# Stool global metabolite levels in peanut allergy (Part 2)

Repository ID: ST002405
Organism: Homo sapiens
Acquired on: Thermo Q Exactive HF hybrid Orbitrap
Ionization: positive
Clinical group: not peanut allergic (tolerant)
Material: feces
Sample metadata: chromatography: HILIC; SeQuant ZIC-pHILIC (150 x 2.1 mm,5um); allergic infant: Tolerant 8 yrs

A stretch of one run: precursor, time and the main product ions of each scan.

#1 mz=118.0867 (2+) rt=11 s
55.055=34;
56.050=17;
72.082=100;
83.050=6;
100.076=15;
101.060=46;
107.885=4;
118.087=12

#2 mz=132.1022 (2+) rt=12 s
69.071=6;
86.097=100;
132.103=4

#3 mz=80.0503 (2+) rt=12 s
53.040=1;
80.050=100

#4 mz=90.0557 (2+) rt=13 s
70.066=8;
72.082=100;
90.056=3

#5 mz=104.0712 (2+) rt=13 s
54.131=4;
58.066=36;
69.034=25;
75.968=5;
76.049=4;
77.947=4;
79.303=4;
79.308=4;
79.320=4;
79.346=3;
79.351=4;
79.515=3;
82.845=4;
86.061=31;
86.371=3;
86.692=4;
86.697=4;
86.706=3;
87.045=100;
87.100=17;
90.772=4;
95.157=3;
104.071=15;
107.887=4;
122.273=4

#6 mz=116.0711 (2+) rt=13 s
70.066=100;
116.071=32

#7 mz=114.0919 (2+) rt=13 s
55.055=1;
68.050=1;
69.071=6;
70.701=1;
76.127=1;
77.950=1;
79.055=6;
79.423=1;
79.472=1;
79.487=1;
79.526=1;
79.531=1;
79.540=1;
83.046=1;
83.065=1;
83.072=1;
83.078=1;
83.105=1;
83.132=1;
86.372=1;
86.807=1;
86.862=1;
86.873=1;
86.924=1;
86.949=1;
86.995=1;
95.038=1;
95.301=1;
96.081=4;
96.237=1;
97.066=1;
100.116=1;
107.516=1;
107.887=1;
114.092=100;
129.785=1

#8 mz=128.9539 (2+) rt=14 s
58.940=3;
62.982=23;
73.728=2;
73.763=3;
73.786=3;
73.792=3;
73.841=3;
76.847=3;
76.900=3;
76.942=3;
77.761=2;
79.996=3;
80.181=3;
80.199=3;
80.223=3;
80.279=3;
80.324=2;
80.345=4;
83.827=3;
83.887=3;
83.935=2;
83.948=2;
86.369=3;
87.658=3;
87.796=3;
87.802=3;
87.819=4;
96.240=3;
106.240=2;
111.797=2;
128.954=100;
131.067=4;
138.575=3

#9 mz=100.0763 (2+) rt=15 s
54.133=1;
55.055=7;
56.050=13;
66.364=1;
70.169=1;
70.705=1;
72.082=2;
73.121=1;
76.263=1;
76.301=1;
77.952=1;
79.617=1;
79.651=1;
79.657=1;
79.683=1;
79.688=1;
82.066=4;
83.086=9;
83.192=1;
83.229=1;
83.234=1;
86.373=1;
87.014=1;
87.019=1;
87.059=1;
87.094=1;
87.100=1;
91.110=1;
91.152=2;
91.159=1;
91.198=1;
95.660=1;
96.236=1;
100.076=100;
107.891=1;
116.719=1

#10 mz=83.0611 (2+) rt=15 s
51.069=4;
52.752=4;
54.133=4;
64.421=6;
64.655=4;
68.945=4;
76.141=4;
79.360=4;
79.365=4;
79.370=5;
79.417=5;
79.430=4;
79.482=4;
83.061=100;
86.370=6;
86.724=4;
95.166=4;
100.017=5

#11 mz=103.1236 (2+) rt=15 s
69.071=8;
86.097=100

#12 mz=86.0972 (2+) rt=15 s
53.293=1;
55.707=1;
58.066=1;
58.091=1;
64.424=1;
69.035=5;
69.071=8;
70.451=1;
70.548=1;
70.552=1;
73.517=1;
73.522=1;
73.572=1;
76.574=1;
76.599=1;
76.677=1;
76.683=1;
76.687=1;
77.785=1;
77.954=2;
79.980=1;
80.028=1;
80.052=1;
80.057=1;
86.097=100;
91.615=1;
96.029=1;
99.474=1

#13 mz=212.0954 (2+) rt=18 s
56.697=1;
58.066=4;
58.938=1;
64.419=1;
66.599=1;
70.066=1;
72.082=5;
73.430=1;
73.452=1;
73.470=1;
76.650=1;
76.662=1;
76.745=1;
77.946=1;
80.023=1;
80.030=1;
80.034=1;
86.369=1;
87.411=1;
87.474=1;
88.076=1;
88.608=1;
90.092=3;
96.422=1;
100.732=1;
107.885=1;
123.012=3;
131.692=1;
153.622=1;
159.076=1;
182.567=1;
195.077=1;
195.114=4;
212.095=100;
217.752=1;
218.902=1

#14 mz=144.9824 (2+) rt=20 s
54.133=4;
62.930=55;
76.768=3;
76.814=3;
76.873=3;
77.950=4;
80.188=4;
80.196=4;
80.244=3;
80.250=4;
80.296=4;
83.741=3;
83.795=3;
83.882=3;
86.097=20;
86.369=4;
87.587=3;
87.605=3;
87.644=4;
87.653=4;
91.710=4;
96.190=4;
96.256=3;
100.936=4;
106.043=3;
106.051=3;
106.208=3;
111.554=3;
121.966=100;
128.107=15;
144.982=15;
153.774=3

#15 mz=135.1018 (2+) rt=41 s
64.419=15;
67.412=17;
70.143=15;
70.698=17;
73.065=100;
73.087=15;
76.102=16;
76.234=20;
77.948=18;
79.541=16;
79.547=18;
79.561=22;
79.627=18;
79.664=20;
79.871=16;
83.132=17;
83.159=22;
83.202=17;
86.367=19;
91.073=20;
95.438=17;
95.558=16;
95.565=18;
96.233=21;
99.741=20;
100.165=20;
107.885=22;
131.483=21

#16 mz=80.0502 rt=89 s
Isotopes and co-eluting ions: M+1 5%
53.040=1;
80.050=100

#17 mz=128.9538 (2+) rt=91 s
56.398=1;
58.939=2;
61.975=2;
62.983=19;
66.399=1;
70.700=2;
72.028=2;
72.046=1;
75.146=2;
77.945=2;
78.301=2;
78.378=1;
78.384=1;
78.412=1;
78.425=2;
78.430=2;
78.450=2;
78.476=1;
81.907=2;
81.951=2;
81.956=2;
85.666=1;
85.720=3;
85.725=2;
85.748=2;
85.759=1;
86.654=1;
94.055=2;
94.082=2;
94.115=1;
109.043=1;
109.152=1;
128.954=100;
131.596=2;
135.512=2;
138.568=2

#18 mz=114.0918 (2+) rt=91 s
54.126=1;
58.935=1;
65.581=1;
69.071=5;
72.470=1;
72.493=1;
75.535=1;
75.585=1;
75.589=1;
75.615=1;
78.841=1;
78.852=1;
78.858=1;
78.865=1;
78.889=1;
78.910=1;
78.931=1;
79.055=7;
82.386=1;
82.407=1;
82.482=1;
86.249=1;
86.273=1;
86.362=1;
86.492=1;
90.250=1;
90.281=1;
94.655=1;
96.082=4;
96.225=1;
99.372=1;
114.092=100;
119.516=1;
121.786=1;
130.995=1;
131.005=1

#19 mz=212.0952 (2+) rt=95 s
58.066=5;
59.050=1;
72.082=5;
75.766=1;
77.949=1;
79.068=1;
79.160=1;
82.617=1;
86.360=1;
86.417=1;
88.076=2;
90.092=3;
90.484=1;
123.012=3;
153.171=1;
168.069=1;
212.095=100

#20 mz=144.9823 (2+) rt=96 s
62.930=43;
78.995=4;
103.956=4;
121.966=100;
144.982=11

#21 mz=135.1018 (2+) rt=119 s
54.133=28;
56.564=21;
64.423=23;
65.585=19;
70.706=17;
72.448=19;
72.535=20;
73.066=100;
75.625=21;
75.730=25;
78.851=21;
78.871=22;
78.898=24;
79.006=32;
79.061=18;
79.174=19;
82.403=21;
82.527=19;
82.557=26;
82.584=17;
82.617=17;
82.656=18;
86.290=23;
86.412=26;
90.481=27;
94.761=26;
94.806=22;
94.845=22;
99.638=22;
131.344=28

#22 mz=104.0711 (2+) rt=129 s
57.035=75;
58.066=98;
61.737=51;
64.421=63;
69.531=53;
72.460=59;
72.468=58;
75.494=60;
75.575=83;
75.582=60;
76.922=52;
77.817=67;
77.949=56;
78.752=59;
78.808=79;
78.835=51;
78.849=57;
78.879=59;
78.894=56;
78.899=74;
78.906=55;
78.929=69;
82.320=73;
82.400=66;
82.405=66;
82.442=73;
86.178=67;
86.235=100;
86.374=59;
87.045=83;
87.101=99;
94.645=79;
99.323=62;
99.627=67;
104.071=90;
107.892=60

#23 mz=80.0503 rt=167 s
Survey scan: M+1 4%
53.039=1;
80.050=100

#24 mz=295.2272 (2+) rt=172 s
55.055=14;
67.055=20;
69.071=7;
71.086=8;
79.055=13;
81.034=6;
81.071=20;
83.050=3;
83.086=4;
91.055=11;
93.071=15;
95.086=16;
97.102=4;
99.081=14;
105.071=10;
107.086=12;
109.102=8;
119.086=7;
121.102=10;
133.102=4;
135.117=15;
147.117=3;
149.133=8;
151.112=15;
161.132=8;
179.143=37;
241.193=3;
259.206=9;
277.181=6;
277.216=100;
295.227=33

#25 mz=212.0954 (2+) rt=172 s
54.464=1;
57.025=1;
58.066=5;
59.050=1;
66.141=1;
69.537=1;
69.874=1;
70.695=1;
71.855=1;
72.081=3;
74.597=1;
74.708=1;
77.908=1;
77.938=1;
78.091=1;
81.369=1;
81.385=1;
85.146=1;
85.152=1;
85.176=1;
85.282=1;
86.362=1;
88.076=1;
89.156=1;
90.092=3;
96.209=1;
96.225=1;
107.876=1;
120.450=1;
123.011=4;
140.095=1;
153.011=1;
159.066=1;
168.070=1;
212.095=100;
216.858=1

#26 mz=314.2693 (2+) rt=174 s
55.055=6;
67.055=14;
69.071=5;
70.701=3;
71.920=3;
77.949=4;
78.269=3;
78.303=4;
78.467=3;
79.055=4;
81.071=19;
81.840=4;
85.606=3;
85.614=4;
86.370=4;
89.603=3;
91.055=3;
93.975=4;
95.086=16;
98.588=3;
107.085=4;
107.884=4;
109.102=4;
113.097=14;
121.101=4;
123.117=4;
131.693=4;
135.117=3;
181.484=3;
184.499=3;
208.385=3;
211.574=3;
216.249=3;
261.220=5;
279.232=100;
297.243=32

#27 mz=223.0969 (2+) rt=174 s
65.039=5;
67.055=4;
121.029=14;
121.040=5;
149.023=100;
163.148=5;
177.055=49;
205.158=4;
225.042=3

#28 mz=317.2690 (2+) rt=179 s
55.055=66;
57.071=23;
67.055=49;
69.071=75;
79.055=12;
81.071=68;
83.086=57;
91.055=37;
93.071=19;
95.086=58;
97.102=62;
102.092=10;
105.070=20;
107.086=10;
109.102=28;
111.117=47;
123.117=12;
125.133=23;
133.102=25;
147.117=12;
149.133=22;
158.154=18;
179.144=12;
187.133=21;
193.159=20;
221.117=47;
235.132=41;
245.226=58;
247.133=11;
263.237=100;
264.240=11;
281.246=36;
299.200=33;
299.258=51;
300.261=29;
300.336=26

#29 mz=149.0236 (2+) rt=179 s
65.039=23;
69.445=1;
70.699=1;
77.946=1;
78.796=1;
78.801=1;
78.851=1;
78.929=1;
79.055=1;
82.316=1;
82.368=1;
86.121=1;
86.185=1;
90.188=1;
91.055=1;
93.034=3;
93.071=2;
94.554=1;
96.226=1;
99.397=1;
105.071=1;
111.044=3;
115.435=1;
121.029=14;
121.040=7;
121.101=1;
131.029=1;
149.023=100;
152.824=1;
152.836=1

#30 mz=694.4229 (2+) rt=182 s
73.029=4;
81.034=2;
87.045=14;
89.060=54;
95.050=3;
99.044=2;
111.045=5;
113.060=3;
131.071=2;
133.086=33;
137.060=2;
155.071=3;
177.112=8;
195.123=2;
239.149=2;
283.176=2;
677.396=7;
685.909=59;
694.422=100

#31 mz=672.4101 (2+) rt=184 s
73.029=4;
81.034=2;
87.045=13;
89.060=54;
95.050=3;
111.045=4;
113.060=2;
131.071=2;
133.086=33;
137.060=2;
155.070=3;
177.112=9;
239.148=2;
655.383=9;
663.896=66;
672.409=100

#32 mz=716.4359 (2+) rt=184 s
73.029=5;
81.034=2;
87.045=14;
89.060=56;
95.050=4;
99.045=2;
111.044=4;
113.060=3;
131.070=3;
133.086=38;
137.060=2;
155.070=3;
177.112=10;
195.123=2;
199.097=2;
239.149=2;
699.408=6;
707.922=55;
716.435=100

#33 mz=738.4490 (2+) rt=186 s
69.034=2;
73.029=4;
81.034=2;
83.050=2;
87.045=14;
89.060=51;
95.050=3;
99.044=2;
111.044=4;
113.060=3;
131.070=3;
133.086=33;
155.070=2;
175.097=2;
177.112=8;
239.148=2;
283.174=2;
721.422=4;
729.935=40;
738.448=100

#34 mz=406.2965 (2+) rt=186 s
67.055=7;
78.103=4;
79.055=5;
81.071=5;
91.055=12;
93.071=7;
105.070=25;
106.074=5;
107.086=5;
119.086=9;
133.101=5;
143.084=4;
145.101=11;
147.117=12;
157.102=6;
300.313=5;
325.252=57;
335.235=6;
353.247=20;
371.258=88;
389.269=100;
406.297=32

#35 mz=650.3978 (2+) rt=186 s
73.029=4;
81.034=3;
87.045=14;
89.060=58;
95.050=4;
99.045=3;
111.044=5;
113.060=3;
131.070=3;
133.086=35;
155.071=3;
177.112=9;
195.122=2;
239.149=3;
633.370=12;
641.882=81;
650.395=100

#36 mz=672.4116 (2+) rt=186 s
73.029=5;
81.034=2;
87.045=15;
89.060=62;
95.050=5;
99.044=3;
111.045=5;
113.060=3;
131.070=3;
133.086=41;
137.060=3;
155.071=3;
177.112=11;
239.149=2;
283.176=2;
655.383=9;
663.895=70;
672.409=100

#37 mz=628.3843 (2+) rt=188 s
73.029=5;
87.045=13;
89.060=63;
95.050=4;
111.045=5;
133.086=42;
155.070=4;
177.112=10;
195.123=4;
283.174=3;
611.357=17;
619.870=98;
628.383=100

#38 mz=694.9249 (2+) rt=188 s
73.029=5;
81.034=2;
87.045=12;
89.060=49;
90.064=4;
95.050=3;
99.045=2;
111.045=3;
113.060=2;
131.071=2;
133.086=32;
134.090=3;
137.060=2;
155.070=3;
175.097=2;
177.112=7;
239.149=2;
677.899=7;
686.411=62;
694.924=100

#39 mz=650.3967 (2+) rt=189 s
73.029=5;
87.045=13;
89.060=58;
95.050=4;
99.045=3;
111.045=5;
113.060=2;
131.071=3;
133.086=36;
137.060=3;
155.070=3;
177.112=9;
195.123=3;
239.148=3;
633.370=11;
641.883=78;
650.396=100

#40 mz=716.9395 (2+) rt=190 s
73.029=4;
81.034=2;
83.050=2;
87.045=12;
89.060=54;
90.064=3;
95.050=3;
99.045=2;
111.045=4;
113.060=2;
131.070=2;
133.086=30;
134.090=3;
137.060=2;
155.070=3;
175.097=2;
177.112=7;
239.148=2;
699.912=5;
708.424=54;
716.937=100
